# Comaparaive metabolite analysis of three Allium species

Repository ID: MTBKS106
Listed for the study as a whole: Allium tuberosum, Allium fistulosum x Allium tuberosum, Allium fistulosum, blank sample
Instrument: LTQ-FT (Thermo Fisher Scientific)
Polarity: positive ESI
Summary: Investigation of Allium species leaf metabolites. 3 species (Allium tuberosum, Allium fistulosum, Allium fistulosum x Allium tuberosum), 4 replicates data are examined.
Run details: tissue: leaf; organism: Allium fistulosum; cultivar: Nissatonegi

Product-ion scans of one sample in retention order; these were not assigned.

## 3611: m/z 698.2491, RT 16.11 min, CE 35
213.143/14; 271.100/42; 324.876/100; 337.855/13; 351.100/14; 369.007/18; 378.366/13; 486.690/84; 507.273/16; 509.513/14; 576.732/41; 579.019/12; 623.532/31; 625.065/15; 625.804/19; 626.938/15; 657.735/25; 666.615/20; 670.413/31; 679.324/41; 680.119/20; 681.523/32

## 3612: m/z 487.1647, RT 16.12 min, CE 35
162.956/15; 261.304/15; 265.025/10; 309.146/10; 324.864/100; 373.212/8; 375.222/8; 390.172/8; 397.245/14; 399.018/32; 401.188/8; 423.047/10; 426.860/25; 438.199/13; 445.809/18; 455.737/23; 457.026/10; 466.369/21; 469.126/42; 470.982/13; 471.982/74; 472.884/14

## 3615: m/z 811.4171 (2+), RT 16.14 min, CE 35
665.771/12; 666.553/14; 679.815/49; 680.546/49; 722.661/22; 727.674/5; 736.391/100; 737.035/90; 737.975/5; 787.796/17; 788.525/19; 793.197/12; 794.047/6; 801.630/13; 994.509/7; 1065.489/11; 1066.546/7; 1164.561/24; 1165.575/16; 1166.620/5; 1221.582/14; 1222.635/7

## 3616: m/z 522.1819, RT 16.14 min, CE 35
163.051/10; 181.099/18; 282.323/3; 324.362/11; 325.023/100; 342.070/13; 342.820/14; 360.059/6; 382.004/9; 407.230/5; 424.335/3; 425.363/3; 475.969/5; 483.975/6; 503.314/5; 504.281/37; 504.960/12

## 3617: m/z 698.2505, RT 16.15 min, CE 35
288.703/9; 324.362/27; 325.090/100; 344.407/21; 396.445/6; 424.508/9; 436.150/5; 469.197/5; 486.745/61; 517.448/13; 518.423/14; 532.406/7; 572.887/10; 584.517/7; 607.630/5; 626.328/7; 635.244/9; 654.304/5; 663.495/10; 671.766/17; 675.109/19; 680.154/11

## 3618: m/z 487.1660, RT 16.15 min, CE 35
261.268/44; 265.151/24; 308.982/17; 318.805/15; 321.972/21; 324.078/44; 325.051/100; 361.442/16; 381.164/28; 397.220/22; 399.088/53; 400.372/15; 440.447/18; 446.020/18; 450.715/17; 455.348/27; 456.961/24; 468.887/58; 471.117/37; 471.922/85; 472.826/30; 478.398/31

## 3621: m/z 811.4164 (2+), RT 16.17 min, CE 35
665.782/8; 666.527/8; 680.055/47; 680.915/7; 722.348/6; 723.081/8; 736.611/100; 737.549/15; 788.158/17; 789.105/4; 793.659/6; 801.693/7; 994.377/4; 1065.574/8; 1066.505/4; 1164.560/15; 1165.544/8; 1166.573/4; 1221.584/6; 1222.558/5

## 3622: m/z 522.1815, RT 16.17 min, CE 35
162.994/17; 181.073/15; 271.014/7; 279.097/3; 288.753/4; 325.135/100; 342.389/26; 407.143/11; 485.887/3; 502.950/4; 504.346/54

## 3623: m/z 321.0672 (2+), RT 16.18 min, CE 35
231.110/16; 236.946/32; 238.140/11; 250.232/14; 254.993/15; 262.971/21; 265.105/19; 275.112/44; 277.049/11; 278.846/13; 279.917/60; 292.943/27; 294.091/22; 298.032/12; 302.139/12; 303.016/100; 303.965/29; 304.997/18; 305.922/21; 316.939/22; 338.943/32; 393.794/12

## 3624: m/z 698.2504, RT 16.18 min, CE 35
270.924/11; 320.396/11; 324.987/100; 411.314/9; 442.311/13; 467.516/10; 470.168/16; 483.198/8; 486.576/90; 487.297/19; 549.271/9; 558.675/9; 574.380/16; 575.336/7; 578.780/18; 583.166/13; 589.704/9; 600.570/17; 607.428/14; 623.753/32; 661.952/8; 680.304/16

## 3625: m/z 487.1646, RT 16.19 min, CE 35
144.949/8; 245.282/14; 261.108/27; 264.996/11; 270.971/12; 325.020/100; 326.055/8; 373.074/13; 382.931/13; 399.156/40; 400.149/22; 411.664/24; 440.939/8; 443.473/11; 445.907/11; 455.801/35; 456.929/26; 466.419/11; 469.055/68; 470.006/9; 471.697/80; 472.886/54

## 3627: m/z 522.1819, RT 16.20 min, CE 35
163.072/17; 181.040/22; 270.949/4; 288.906/7; 324.911/100; 342.110/13; 342.785/11; 382.094/5; 407.296/13; 475.849/5; 486.559/5; 504.084/36; 504.835/12; 505.964/3

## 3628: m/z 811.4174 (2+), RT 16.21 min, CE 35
666.068/12; 667.012/4; 679.853/26; 680.573/32; 722.661/16; 727.736/4; 736.577/100; 737.501/19; 788.169/17; 788.950/4; 793.211/9; 794.105/5; 801.771/5; 994.513/4; 1065.460/8; 1066.492/4; 1164.503/15; 1165.526/10; 1221.597/6; 1222.600/4

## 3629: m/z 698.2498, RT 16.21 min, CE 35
246.957/7; 270.967/13; 324.828/100; 350.370/6; 356.120/8; 429.249/7; 440.348/12; 441.368/6; 450.967/9; 453.837/9; 486.469/45; 558.952/6; 559.894/8; 567.984/20; 582.245/8; 585.365/7; 608.646/9; 621.215/8; 653.985/44; 679.870/13; 680.568/8; 681.703/7

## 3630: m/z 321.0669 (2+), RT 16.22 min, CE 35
152.244/13; 219.167/11; 237.017/44; 238.039/18; 250.237/30; 260.937/11; 262.664/14; 264.977/28; 275.061/50; 277.191/18; 279.849/37; 285.213/20; 293.066/13; 298.202/18; 302.319/18; 303.191/100; 304.161/14; 304.791/16; 305.930/29; 316.946/27; 317.949/12; 338.915/33

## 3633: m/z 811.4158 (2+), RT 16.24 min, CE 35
666.061/20; 666.952/6; 679.801/45; 680.584/52; 722.632/20; 723.646/5; 727.699/5; 736.390/100; 737.055/78; 787.850/16; 788.599/18; 793.164/14; 794.145/9; 801.470/5; 994.462/7; 1065.399/13; 1066.478/6; 1164.573/28; 1165.600/16; 1166.620/7; 1221.686/11; 1222.657/7

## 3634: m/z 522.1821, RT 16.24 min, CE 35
163.166/18; 180.997/22; 271.006/3; 288.781/5; 324.983/100; 342.206/21; 342.870/11; 381.976/4; 407.257/20; 425.348/3; 486.806/5; 503.066/6; 504.280/46; 505.292/6; 507.099/3

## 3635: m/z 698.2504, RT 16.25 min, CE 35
195.241/15; 222.010/9; 271.110/12; 325.154/100; 409.346/9; 440.400/24; 467.906/14; 470.921/21; 475.357/11; 488.075/17; 492.415/9; 504.217/14; 515.262/19; 561.027/17; 565.771/13; 567.652/27; 577.244/19; 584.805/17; 599.681/13; 608.071/12; 627.776/53; 680.139/22

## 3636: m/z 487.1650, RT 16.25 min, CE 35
261.285/12; 265.129/12; 324.370/11; 325.040/34; 339.005/9; 381.119/12; 399.053/18; 399.974/11; 410.024/14; 411.130/9; 411.958/9; 420.112/10; 425.782/14; 441.326/13; 455.818/47; 456.948/26; 458.064/19; 468.750/34; 469.444/20; 470.809/19; 471.964/100; 472.888/27

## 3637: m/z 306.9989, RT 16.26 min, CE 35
265.840/100

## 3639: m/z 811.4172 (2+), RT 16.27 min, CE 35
665.851/7; 666.622/8; 680.082/46; 680.996/10; 722.661/13; 736.602/100; 737.465/17; 788.117/20; 793.229/7; 794.133/4; 801.805/6; 994.437/4; 1065.514/6; 1066.475/4; 1164.562/17; 1165.545/10; 1166.532/4; 1221.578/6; 1222.556/5

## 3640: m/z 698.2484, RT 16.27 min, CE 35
270.206/11; 301.271/9; 324.965/100; 369.024/9; 373.186/9; 379.338/17; 411.896/13; 415.935/10; 429.207/9; 486.582/41; 487.235/31; 504.178/20; 548.319/13; 551.760/18; 600.712/11; 611.001/13; 625.319/23; 633.863/14; 653.688/37; 676.540/19; 677.880/15; 680.565/26

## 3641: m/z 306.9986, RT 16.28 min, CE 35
265.912/100; 283.788/4

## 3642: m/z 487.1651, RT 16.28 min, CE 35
245.269/27; 251.076/15; 263.114/13; 265.115/39; 266.050/12; 325.109/88; 353.218/13; 369.275/14; 381.087/14; 394.247/13; 396.225/21; 399.060/71; 400.019/24; 426.049/17; 440.964/18; 455.957/48; 456.926/74; 469.336/41; 470.711/18; 471.826/100; 472.947/34; 478.394/14

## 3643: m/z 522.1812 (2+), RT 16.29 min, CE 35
163.079/26; 181.117/18; 271.040/4; 279.258/4; 289.006/6; 324.214/8; 324.942/100; 342.270/26; 343.104/11; 360.168/8; 381.903/11; 390.911/3; 407.094/26; 440.890/6; 477.688/4; 486.093/3; 487.237/4; 503.552/7; 504.262/25; 505.298/13; 506.473/6; 619.984/5

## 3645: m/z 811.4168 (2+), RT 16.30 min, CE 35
666.012/12; 667.055/4; 680.078/45; 680.942/8; 722.340/6; 723.097/7; 727.773/3; 736.546/100; 737.480/17; 788.135/19; 789.105/4; 793.458/11; 801.648/4; 1065.517/7; 1066.509/4; 1164.539/16; 1165.538/9; 1166.590/3; 1221.448/6; 1222.547/4

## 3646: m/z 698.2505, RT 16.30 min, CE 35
252.938/5; 288.884/7; 295.275/7; 325.091/100; 372.039/4; 450.298/5; 468.551/4; 471.052/6; 486.514/41; 500.344/14; 501.167/4; 515.367/4; 517.364/4; 536.206/4; 609.320/7; 626.205/8; 654.162/13; 656.317/4; 657.417/4; 662.387/6; 680.233/17; 681.259/13

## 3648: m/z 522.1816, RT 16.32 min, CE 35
163.101/34; 181.155/41; 244.259/9; 271.110/7; 282.260/7; 324.383/12; 325.074/100; 342.341/51; 342.989/13; 349.669/6; 355.991/7; 382.073/14; 389.213/7; 407.186/69; 425.119/23; 457.975/7; 475.766/5; 486.352/19; 504.143/54; 505.172/8; 506.160/6; 506.943/12

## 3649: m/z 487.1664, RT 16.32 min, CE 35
261.255/16; 265.003/28; 283.337/12; 322.950/12; 324.967/66; 381.217/36; 382.866/12; 397.238/14; 399.204/51; 411.422/17; 412.348/12; 413.835/26; 425.999/23; 428.854/23; 430.861/13; 443.114/13; 455.814/55; 457.067/41; 469.020/44; 471.293/37; 471.905/100; 472.989/37

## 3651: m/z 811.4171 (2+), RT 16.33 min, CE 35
666.090/13; 680.112/50; 681.103/6; 722.608/11; 727.807/4; 736.583/100; 737.485/18; 788.120/17; 788.996/4; 792.800/4; 793.559/8; 801.791/5; 994.410/4; 1065.524/7; 1066.528/4; 1164.546/16; 1165.532/9; 1221.490/7; 1222.583/5

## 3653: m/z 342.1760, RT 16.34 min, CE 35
117.151/27; 163.027/100; 274.103/11; 324.053/11; 324.732/100

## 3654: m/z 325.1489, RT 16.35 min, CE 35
212.163/3; 235.141/5; 268.134/100; 269.136/37; 278.853/8; 309.034/4

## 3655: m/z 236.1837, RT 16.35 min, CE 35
86.101/100; 87.092/56; 151.083/8; 166.162/98; 221.242/4

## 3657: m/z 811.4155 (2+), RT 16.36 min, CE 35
666.055/12; 667.099/4; 679.875/33; 680.562/28; 722.625/15; 727.715/5; 736.535/100; 737.518/17; 788.103/19; 789.044/6; 793.261/7; 793.894/4; 801.688/8; 994.454/4; 1065.480/7; 1066.536/4; 1164.547/18; 1165.563/9; 1221.607/7; 1222.537/4

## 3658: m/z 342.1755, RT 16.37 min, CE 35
117.050/25; 162.932/90; 274.088/7; 323.672/10; 324.691/100

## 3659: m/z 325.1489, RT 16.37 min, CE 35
212.052/3; 235.106/8; 268.158/100; 269.136/33; 278.900/8

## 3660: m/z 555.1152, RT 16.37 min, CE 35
322.054/6; 332.060/4; 425.110/100; 426.086/19; 479.073/11; 480.080/3

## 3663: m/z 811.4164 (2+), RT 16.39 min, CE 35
308.151/4; 666.093/12; 667.007/5; 680.070/53; 680.942/7; 722.518/15; 727.749/6; 736.568/100; 737.453/22; 788.111/18; 788.942/5; 793.218/8; 793.899/4; 801.726/7; 994.471/4; 1065.505/7; 1066.551/5; 1164.502/19; 1165.494/8; 1166.529/4; 1221.443/4; 1222.591/6

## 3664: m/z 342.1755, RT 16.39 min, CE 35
117.110/21; 163.043/86; 274.023/10; 322.978/5; 323.766/7; 324.652/100

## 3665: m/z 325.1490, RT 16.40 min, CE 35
212.022/3; 235.177/10; 268.178/100; 269.140/50; 278.923/9; 307.043/3; 308.953/5

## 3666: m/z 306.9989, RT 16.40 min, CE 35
261.081/4; 265.962/100

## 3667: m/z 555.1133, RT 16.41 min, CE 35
322.085/5; 332.058/4; 425.069/100; 426.030/15; 479.014/12

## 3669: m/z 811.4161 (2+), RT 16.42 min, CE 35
665.741/7; 666.518/8; 680.079/45; 681.013/11; 722.632/13; 727.763/4; 736.605/100; 737.558/14; 788.153/17; 788.998/4; 793.253/8; 794.112/6; 801.850/5; 994.477/5; 1065.467/8; 1066.516/4; 1164.519/15; 1165.507/9; 1166.512/3; 1221.609/5; 1222.579/5

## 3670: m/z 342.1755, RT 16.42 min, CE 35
117.135/29; 163.073/100; 180.095/5; 274.117/7; 324.006/30; 324.735/99

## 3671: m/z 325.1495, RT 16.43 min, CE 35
235.167/9; 268.126/100; 269.175/51; 278.909/10; 309.065/5

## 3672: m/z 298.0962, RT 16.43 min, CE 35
136.099/100; 163.115/6

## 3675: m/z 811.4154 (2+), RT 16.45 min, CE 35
665.928/11; 680.060/51; 681.004/12; 722.359/7; 723.064/10; 727.650/4; 728.661/4; 736.578/100; 737.623/20; 788.067/21; 789.181/6; 793.176/9; 793.979/3; 801.466/5; 802.186/5; 994.436/4; 1065.505/8; 1164.565/19; 1165.612/12; 1166.627/4; 1221.595/5; 1222.558/5

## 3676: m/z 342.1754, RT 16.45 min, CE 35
117.152/29; 163.060/100; 180.039/4; 273.941/6; 323.252/3

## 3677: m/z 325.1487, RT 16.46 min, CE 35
235.085/3; 268.128/100; 269.134/48; 278.808/11; 309.193/5

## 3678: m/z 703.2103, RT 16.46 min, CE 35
333.061/8; 335.056/8; 378.991/52; 496.787/3; 540.905/100

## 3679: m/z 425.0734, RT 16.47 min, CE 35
194.033/3; 211.123/4; 256.120/5; 277.128/10; 304.012/4; 332.044/12; 334.976/3; 353.013/12; 364.973/5; 369.165/4; 373.185/3; 377.842/5; 378.945/100; 380.888/8; 384.152/4; 397.261/4; 402.492/7; 404.820/6; 406.238/8; 407.075/14; 408.983/9; 415.842/5

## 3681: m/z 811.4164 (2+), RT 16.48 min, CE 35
308.170/4; 665.811/10; 666.519/14; 679.780/40; 680.560/47; 722.651/20; 727.643/8; 736.344/87; 737.040/100; 787.859/18; 788.597/18; 793.160/11; 794.096/7; 801.663/7; 994.469/5; 1065.454/11; 1066.489/7; 1164.523/28; 1165.513/15; 1166.551/4; 1221.534/10; 1222.540/7

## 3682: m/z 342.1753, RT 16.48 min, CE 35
117.138/24; 162.968/89; 180.091/5; 274.046/9; 323.123/5; 323.762/4; 324.660/100

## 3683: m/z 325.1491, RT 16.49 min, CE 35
212.170/4; 268.153/100; 269.149/47; 278.973/9; 309.047/6

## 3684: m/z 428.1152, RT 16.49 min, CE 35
148.004/14; 209.063/7; 219.140/18; 245.139/4; 249.031/33; 266.952/14; 299.009/100; 338.138/13; 348.149/15; 353.076/9; 377.943/13; 396.111/16; 410.148/3

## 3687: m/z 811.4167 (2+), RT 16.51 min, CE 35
308.225/3; 666.062/13; 667.050/3; 679.806/28; 680.454/30; 722.622/15; 727.666/3; 728.595/4; 736.599/100; 737.477/17; 787.806/10; 788.527/11; 793.192/9; 801.687/5; 994.480/3; 1065.474/6; 1066.489/4; 1164.555/17; 1165.566/12; 1166.499/4; 1221.551/7; 1222.634/5

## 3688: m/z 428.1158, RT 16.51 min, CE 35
148.036/12; 209.044/6; 219.091/17; 248.998/31; 267.128/12; 299.001/100; 338.006/16; 348.072/17; 353.108/9; 377.977/14; 396.093/14

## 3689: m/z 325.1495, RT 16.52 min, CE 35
212.173/4; 268.204/100; 269.278/45; 278.915/13; 296.733/3; 307.100/5; 309.060/5

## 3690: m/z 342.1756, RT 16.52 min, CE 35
117.093/25; 162.977/100; 177.126/6; 178.117/8; 180.108/7; 250.255/4; 274.079/40; 296.119/10; 300.947/7; 322.839/4; 323.919/31; 324.719/92; 326.088/26; 327.127/14; 332.897/3

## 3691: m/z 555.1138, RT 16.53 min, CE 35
322.083/7; 332.100/5; 425.016/100; 426.050/19; 478.994/13; 480.101/3

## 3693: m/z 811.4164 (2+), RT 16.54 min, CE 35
665.797/10; 666.552/11; 679.818/48; 680.504/54; 722.622/27; 727.962/13; 736.307/100; 736.927/91; 737.547/32; 787.862/19; 788.637/18; 793.167/11; 794.124/9; 801.321/6; 802.026/10; 1065.439/14; 1066.505/8; 1164.523/33; 1165.591/18; 1166.539/7; 1221.579/10; 1222.615/9

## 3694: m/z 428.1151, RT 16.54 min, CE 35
148.096/12; 209.072/7; 219.143/18; 245.107/4; 249.048/38; 267.000/14; 299.058/100; 338.121/14; 348.126/15; 353.041/8; 377.952/15; 396.170/14

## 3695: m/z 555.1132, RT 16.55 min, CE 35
322.073/6; 332.038/4; 425.094/100; 426.114/15; 479.024/12
